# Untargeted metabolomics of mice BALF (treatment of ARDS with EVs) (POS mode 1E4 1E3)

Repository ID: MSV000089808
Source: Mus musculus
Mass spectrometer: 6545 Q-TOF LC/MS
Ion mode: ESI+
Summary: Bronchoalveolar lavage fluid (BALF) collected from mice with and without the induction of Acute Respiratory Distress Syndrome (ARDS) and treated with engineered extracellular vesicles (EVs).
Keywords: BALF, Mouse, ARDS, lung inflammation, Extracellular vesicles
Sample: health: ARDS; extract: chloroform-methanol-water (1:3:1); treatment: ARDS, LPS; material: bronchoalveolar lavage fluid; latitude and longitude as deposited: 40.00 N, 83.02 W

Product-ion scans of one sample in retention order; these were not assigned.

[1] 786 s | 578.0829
67.0150	22
89.0583	19
133.0872	33
265.1639	46
522.0564	18
552.2327	17
556.8422	17
573.6847	29
576.1882	28
578.0842	999

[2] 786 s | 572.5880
89.0582	22
133.0860	31
260.1468	30
265.1624	27
375.2234	21
404.9031	21
419.2379	20
430.2496	24
564.0722	31
572.5874	999

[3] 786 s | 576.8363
89.0583	29
133.0871	42
353.2272	53
402.7400	42
458.3459	35
555.8231	38
557.0446	40
568.3328	28
572.5817	65
576.8356	999

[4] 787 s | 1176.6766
635.7344	14
1099.3604	5
1144.7684	7
1151.2477	9
1153.0996	8
1171.8420	21
1174.0720	7
1176.6791	999

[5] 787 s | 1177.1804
706.3348	10
1004.3339	6
1026.6819	11
1160.1187	17
1163.9197	17
1169.1326	16
1169.6522	10
1173.3199	5
1177.1799	999

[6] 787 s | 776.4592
89.0590	32
753.3008	34
766.1961	29
767.7117	29
770.6631	29
772.0663	36
772.2803	31
773.8725	57
774.5986	32
776.4607	999

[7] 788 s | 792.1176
661.7543	23
785.9678	22
787.3148	23
788.6431	22
788.8954	22
789.1906	26
789.7612	23
789.8917	23
790.0162	26
792.1189	999

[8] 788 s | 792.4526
657.8893	24
758.2408	24
771.3293	24
788.2624	26
788.4880	23
789.4480	24
789.8189	24
789.9589	25
790.7706	23
792.4529	999

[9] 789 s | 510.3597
63.9662	13
266.1742	590
266.2561	14
267.1762	397
479.1066	15
479.2683	21
500.4576	35
500.6884	24
510.3588	999

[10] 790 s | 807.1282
569.0945	31
711.5510	31
779.3181	30
797.9518	33
800.8821	31
801.4966	32
802.9146	30
803.1133	30
805.4245	31
807.1273	999

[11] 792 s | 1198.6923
893.3897	8
933.9636	9
937.8429	5
971.2043	8
1098.9846	17
1114.0864	37
1183.3000	6
1196.0665	25
1196.9280	23
1198.6924	999

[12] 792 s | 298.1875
208.0654	25
249.1490	17
266.1634	412
266.9747	16
267.0270	12
267.1579	18
280.9760	16
281.0348	25
298.1834	999

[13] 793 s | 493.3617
89.0594	15
90.0246	14
199.1258	19
250.1786	397
266.1756	404
301.8265	28
369.2059	59
467.0033	52
483.0066	46
493.3552	999

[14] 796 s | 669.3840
282.2039	41
283.2088	41
409.1649	379
410.1660	420
411.1737	20
595.0500	19
653.4760	29
661.5897	28
662.8436	28
669.3844	999

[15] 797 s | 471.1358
124.9907	470
185.0129	864
219.0316	141
245.0509	342
263.0576	87
305.0691	134
351.0776	162
425.1294	999
426.1228	94
471.1343	669

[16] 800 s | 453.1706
71.0865	69
149.0957	38
186.2182	35
214.2518	85
281.1015	42
315.0999	118
333.1137	161
335.0605	44
435.1614	999
453.1735	661

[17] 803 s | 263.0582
57.0687	562
121.0641	549
156.8894	829
185.0657	386
187.0076	495
198.9397	982
211.9379	999
215.9351	480
220.9628	801
222.9772	501

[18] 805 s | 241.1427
84.9593	258
136.9303	160
147.0792	652
162.9331	291
162.9785	136
176.9548	154
187.1449	178
193.1572	179
213.0004	304
241.1420	999

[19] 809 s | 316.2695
91.0538	77
212.2023	168
213.2051	118
268.1690	75
284.0450	61
284.1274	97
284.9295	75
285.0416	67
285.1448	64
316.2713	999

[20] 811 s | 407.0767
64.0060	999
69.0353	839
154.0434	957
301.0975	673
304.2122	872
343.3067	656
357.1883	608
375.2184	975
389.2296	701
407.0783	743

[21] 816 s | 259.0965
84.9578	999
86.9947	358
164.8701	439
176.9623	412
190.9419	427
194.9091	324
194.9306	515
212.9184	464
222.8840	311
259.0949	326

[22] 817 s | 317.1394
100.1105	110
135.0703	123
155.0838	222
219.1635	95
253.1320	235
256.2649	238
271.0988	102
271.9706	105
285.1436	89
317.1388	999

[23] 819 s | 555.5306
256.2655	115
281.2643	68
282.2621	999
283.2653	38
555.5305	874

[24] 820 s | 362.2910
57.0686	150
88.0755	67
159.0864	57
256.2662	186
272.9276	55
274.2782	61
282.2613	567
300.2722	253
344.2838	67
362.2897	999

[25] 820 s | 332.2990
70.0647	49
73.0305	34
205.0546	36
224.8896	24
243.2449	26
256.2643	119
274.2717	52
282.2616	992
296.2433	54
332.2995	999

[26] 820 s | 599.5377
89.0614	23
256.2637	25
281.2616	45
282.2617	999
283.2664	108
300.2731	83
326.2676	106
581.5267	52
599.5394	43

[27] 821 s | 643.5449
274.2736	189
281.2642	78
282.2626	999
283.2675	80
300.2738	86
326.2690	167
344.2796	85
369.2787	118
370.2778	582
607.5240	457

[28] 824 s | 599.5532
89.0567	21
114.0731	23
281.2680	36
282.2619	999
283.2634	29
300.2873	66
326.2892	226
532.2762	25
581.5286	22
599.5577	520

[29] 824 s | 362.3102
57.0679	61
88.0750	64
256.2649	999
257.2703	69
282.2592	150
284.9323	49
300.2888	661
318.3028	107
326.2888	44
344.2982	357

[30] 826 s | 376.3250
256.2648	436
257.2625	53
282.2598	60
300.2685	63
300.2890	62
314.2880	162
326.2850	98
344.2972	183
358.3116	139
376.3258	999

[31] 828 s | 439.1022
132.0580	195
207.0614	96
235.1343	109
237.0782	265
297.9046	104
373.1247	164
381.1990	170
406.9644	89
407.9752	128
439.0973	999

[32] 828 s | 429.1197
80.0537	41
87.0442	49
89.0612	51
149.0251	48
193.0514	32
317.2136	28
341.0688	110
366.2806	33
385.0950	645
429.1205	999

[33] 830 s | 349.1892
108.9967	287
237.0589	404
239.1326	293
243.0876	594
255.1592	999
261.0996	634
271.1553	322
275.1152	308
299.1510	852
317.1639	965

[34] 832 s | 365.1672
101.0828	66
217.2177	29
221.0181	108
289.1524	35
315.1485	30
333.1400	999
333.3059	22
347.1896	48
361.1741	73
365.1661	992

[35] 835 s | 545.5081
57.0341	42
114.0712	40
130.0659	30
230.2489	95
242.2481	31
298.2557	314
299.2556	45
315.2716	107
316.2669	999
527.5004	95

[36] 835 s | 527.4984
230.2472	127
231.2498	52
283.0788	22
297.2601	27
412.7618	22
453.7211	19
513.3000	68
515.7687	66
518.9722	21
527.4996	999

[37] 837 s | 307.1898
90.9752	107
112.9895	78
147.1154	131
215.0917	66
223.8352	132
233.0917	69
239.0975	74
243.8947	96
251.0845	91
307.1898	999

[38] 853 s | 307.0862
67.0552	59
84.9589	106
93.0729	75
119.0842	60
149.0603	61
160.9912	999
205.0160	110
209.1152	61
249.1829	137
251.0251	569

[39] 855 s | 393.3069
69.0688	71
80.0524	55
89.0589	55
122.0285	55
266.2479	145
277.2025	111
361.0031	61
375.2546	65
375.3017	999
393.3120	895

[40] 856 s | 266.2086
164.0941	48
164.1122	12
233.9612	42
233.9953	82
234.0523	23
234.9035	11
238.9598	33
251.1387	32
266.2108	999

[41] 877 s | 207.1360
51.0208	707
59.0487	292
84.9600	955
98.9446	658
111.0432	292
112.9860	999
124.9919	227
130.9139	232
142.9811	561
153.0226	527

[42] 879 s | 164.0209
55.9350	214
59.9893	221
66.9866	141
85.9657	223
88.0211	999
88.9672	100
101.9402	121
116.0547	522
121.0908	210
132.0302	128

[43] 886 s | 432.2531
98.9842	283
119.0900	187
174.9771	101
175.0130	96
212.0986	101
275.0670	146
331.1333	999
336.1620	158
368.1813	185
387.1956	538

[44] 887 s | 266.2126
83.0836	38
145.1033	45
230.1095	18
233.9896	8
235.1315	39
248.1524	5
249.1652	54
266.2128	999

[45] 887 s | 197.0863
83.0168	14
95.0168	125
97.0337	86
109.0318	57
123.0489	106
125.0663	101
141.0863	35
147.0398	30
151.0747	94
197.0864	999

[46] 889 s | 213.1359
69.0686	142
73.0661	124
81.0687	81
83.0493	94
83.0880	69
109.0867	250
111.0255	110
137.1192	211
153.0043	73
181.1082	999

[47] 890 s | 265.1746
56.9639	451
74.9309	320
79.0503	217
81.0690	999
120.0913	488
126.0254	430
139.0426	253
201.0802	655
209.1205	127
215.9371	243

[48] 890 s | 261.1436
69.0706	101
71.0861	48
84.9596	31
110.1034	91
124.1211	66
135.1147	40
197.0856	999
225.0151	38
226.1901	73
229.1043	31

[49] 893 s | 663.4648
86.0959	66
201.1421	65
207.0684	61
439.2084	137
481.2628	61
495.2702	395
524.7679	63
551.3311	999
552.3411	94
607.3911	553

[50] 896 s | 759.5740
86.0983	42
91.0553	35
146.9803	33
184.0739	999
185.0774	105
315.1679	28
575.5078	33
700.4875	40
749.8229	49
759.5747	143

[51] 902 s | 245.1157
84.9606	948
86.0978	618
95.0850	858
162.9389	530
189.0446	999
197.0331	475
201.1269	500
212.9431	596
213.0231	540
228.2315	695

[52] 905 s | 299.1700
92.0502	80
125.0962	58
132.0790	31
183.0918	568
210.0766	139
211.0887	999
226.1493	35
253.1338	204
267.1812	46
271.1385	25

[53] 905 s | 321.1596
63.0426	204
87.9809	150
97.0658	265
160.9894	130
191.1452	111
258.9917	60
275.1808	113
289.0856	175
303.2333	60
321.1582	999

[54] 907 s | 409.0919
89.0584	485
90.9760	262
107.0726	463
124.0816	320
133.0843	999
196.1260	349
207.0651	363
277.0698	252
382.4383	309
409.0939	306

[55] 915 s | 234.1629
156.9744	11
174.0750	28
180.1766	17
198.1843	61
200.1074	22
202.9440	20
215.9432	22
217.1400	67
217.1806	27
234.1631	999

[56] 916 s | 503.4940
89.0610	83
133.0854	55
216.0725	62
227.1261	90
249.1774	60
471.1548	53
478.3297	191
488.2589	104
489.2582	66
503.4936	999

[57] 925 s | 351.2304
80.9476	529
84.9593	999
139.0527	425
153.0938	464
210.9174	386
215.9603	432
256.9944	405
276.8705	368
287.0157	446
289.2617	901

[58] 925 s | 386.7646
86.0973	196
88.0398	40
124.9984	58
163.0156	69
259.1388	36
293.1791	92
294.1820	70
295.1953	999
296.1996	117
355.1918	31

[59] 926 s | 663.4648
87.0469	71
268.1310	68
439.2019	95
495.2689	622
496.2745	71
497.3844	74
551.3303	999
552.3374	112
607.3940	572
608.3965	64

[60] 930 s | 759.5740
124.9996	34
146.9821	52
164.0080	26
184.0740	999
185.0795	228
199.1269	34
307.1830	34
485.0967	24
551.4971	24
759.5715	188

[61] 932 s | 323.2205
91.0573	190
109.0335	100
109.1002	185
111.1158	173
153.0878	97
214.9093	106
259.1375	188
267.0854	98
291.1949	999
323.2198	205

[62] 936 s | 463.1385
73.0480	186
85.1034	343
87.0431	151
195.0621	247
355.9970	183
367.1470	157
379.2162	203
425.1613	118
431.2145	147
463.1402	999

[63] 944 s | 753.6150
86.0965	55
146.9828	106
184.0730	46
301.1429	999
302.1462	96
475.4627	267
476.4634	48
478.3324	68
571.4732	65
695.4650	137

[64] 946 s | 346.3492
58.0644	95
91.0557	171
143.0566	93
148.0780	40
201.0785	38
216.9991	572
235.0097	166
254.2860	171
291.0742	63
346.3486	999

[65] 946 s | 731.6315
184.0740	163
186.2238	63
279.1577	22
453.4019	22
453.4801	855
454.4769	60
536.8413	47
592.4888	29
599.5653	37
731.6306	999

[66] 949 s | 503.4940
58.0410	46
95.0887	61
216.1439	42
226.1900	43
297.2009	42
426.1191	46
471.7181	49
478.3285	56
485.2535	40
503.4924	999

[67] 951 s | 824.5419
86.0955	249
146.9829	165
373.0412	33
476.3126	37
478.3260	136
573.4891	131
593.4094	38
697.4775	305
756.5524	999
757.5560	105

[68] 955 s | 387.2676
69.0708	35
86.0970	107
87.0987	80
124.9991	46
162.9462	71
163.0161	73
295.1951	999
296.1990	122
297.1972	39
387.2729	508

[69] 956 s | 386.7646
83.0837	40
86.0971	243
95.0847	34
97.0466	31
125.0002	41
163.0150	39
293.1777	54
294.1857	67
295.1964	999
296.1979	190

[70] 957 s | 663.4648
89.0596	67
103.0737	23
201.1245	41
296.1295	42
439.2066	73
495.2686	412
497.3828	58
551.3311	999
607.3943	517
608.3924	81

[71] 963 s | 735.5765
60.0788	23
86.0977	35
184.0749	999
184.1442	21
185.0777	141
735.5730	113

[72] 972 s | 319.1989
91.0522	79
97.9646	69
214.9162	40
242.2104	39
256.9987	175
261.1798	61
286.9213	64
287.0043	98
287.1972	38
319.1953	999

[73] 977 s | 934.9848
57.0709	72
104.1037	76
259.2110	77
435.3296	79
453.4792	739
454.4848	984
455.4839	66
475.4556	68
481.5116	857
482.5139	999

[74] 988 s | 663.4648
89.0607	75
242.0383	67
384.1455	38
439.2039	96
495.2677	738
551.3303	999
552.3382	67
607.3899	546
608.3956	75
663.4739	320

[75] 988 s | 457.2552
317.2846	8
398.4240	7
433.7248	10
441.7423	15
450.3664	5
457.2555	999

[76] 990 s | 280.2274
57.0704	321
57.0800	120
149.0229	454
150.0261	232
189.1618	334
215.9092	545
280.2253	999

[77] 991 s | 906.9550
127.1463	44
242.2860	103
425.4499	353
426.4500	228
453.4803	758
454.4836	999
481.5117	233
482.5187	229
483.5120	56
685.4482	80

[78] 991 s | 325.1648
64.9788	256
95.0842	88
247.0864	35
271.1153	31
325.1630	999

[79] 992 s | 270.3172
57.0700	811
58.0888	20
71.0869	507
85.0999	247
95.0845	20
270.3174	999

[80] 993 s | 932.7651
270.3169	999
271.3210	35
453.4827	57
481.5112	27
507.5281	45
551.3332	76
607.3933	158
608.3940	32
663.4554	224
932.7600	37

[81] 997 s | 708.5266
86.1000	67
89.0603	208
133.0863	61
177.1152	66
184.0745	999
185.0777	266
186.0788	194
551.3319	173
607.3920	154
663.4503	198

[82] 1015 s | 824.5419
71.0845	48
104.1077	44
146.9794	69
478.3328	72
500.3108	92
551.5004	87
573.4861	204
697.4799	262
756.5538	999
757.5551	57

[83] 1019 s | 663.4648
88.0444	75
409.4471	64
439.2063	151
495.2675	999
496.2836	62
515.7397	42
551.3327	786
607.3928	637
608.3926	72
663.4697	299

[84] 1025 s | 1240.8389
755.5397	8
756.3962	15
756.5532	216
757.3689	6
757.5617	7
842.8950	5
1005.5286	5
1240.8374	999

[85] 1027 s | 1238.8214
442.9329	8
571.4664	17
754.5404	197
754.9967	9
755.2922	9
996.1870	30
997.1990	18
1231.6331	21
1233.2733	9
1238.8207	999

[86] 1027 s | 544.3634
60.0810	880
104.1104	93
133.0826	122
133.1039	323
146.9808	48
153.0900	136
169.0833	99
171.0977	113
184.0737	999
280.0610	50

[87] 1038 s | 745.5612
184.0723	10
478.3252	15
545.6747	13
599.1047	12
733.5580	22
734.5717	484
735.5746	149
736.5741	33
744.0557	16
745.5617	999

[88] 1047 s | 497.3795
57.0704	999
89.0580	49
99.1186	43
105.1127	53
109.1032	40
127.1116	288
133.0887	42
184.0749	517
185.0764	212
497.3861	342

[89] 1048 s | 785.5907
71.0834	36
86.0971	34
109.0988	44
124.9989	43
146.9834	46
184.0745	999
185.0775	201
648.1294	32
756.5536	58
785.5905	113

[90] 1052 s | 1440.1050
104.1100	40
124.9998	28
184.0745	930
706.5430	467
707.5370	71
734.5259	55
734.5696	439
735.5721	36
889.5978	29
1440.1042	999

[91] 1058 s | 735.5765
184.0745	999
185.0774	153
735.5745	106

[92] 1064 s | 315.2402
71.0840	40
130.1605	78
131.1616	157
170.0057	72
251.1875	999
252.1865	62
279.1089	87
281.1189	142
283.1020	61
283.1353	94

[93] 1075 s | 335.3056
107.0866	121
116.8598	29
162.9154	48
239.1260	16
255.9271	32
283.9321	65
285.0018	117
289.8829	26
298.2614	37
335.3021	999

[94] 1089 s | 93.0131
60.9516	79
68.9843	41
75.0015	108
84.9604	318
90.9968	233
93.0130	999

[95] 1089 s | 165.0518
56.9402	188
74.9325	180
84.9587	171
86.9540	349
88.9693	999
100.9326	638
103.0147	669
117.0294	736
132.9030	359
133.0253	204

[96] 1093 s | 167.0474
84.9595	83
88.9560	116
116.9609	81
120.9791	88
134.9583	757
135.0181	115
143.9554	62
148.9517	70
156.8891	70
167.0497	999

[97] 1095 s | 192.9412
79.0137	73
82.9521	89
84.0783	114
84.9601	999
131.0091	333
146.9770	81
161.0209	94
162.9687	87
172.9350	108
186.9173	117

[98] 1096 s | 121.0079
55.9362	31
59.0065	53
86.9501	40
88.9528	999
89.0181	34
91.0337	110
93.0126	232
103.0043	76
121.0072	762

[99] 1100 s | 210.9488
178.9298	360
178.9605	156
178.9883	157
179.0345	132
179.0710	454
180.9946	128
192.9349	113
192.9625	267
193.0498	238
210.9485	999

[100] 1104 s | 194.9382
74.9316	103
84.9603	999
107.0457	65
119.0098	73
133.0071	74
133.0256	91
147.0207	340
148.9562	72
176.9108	69
177.0310	135
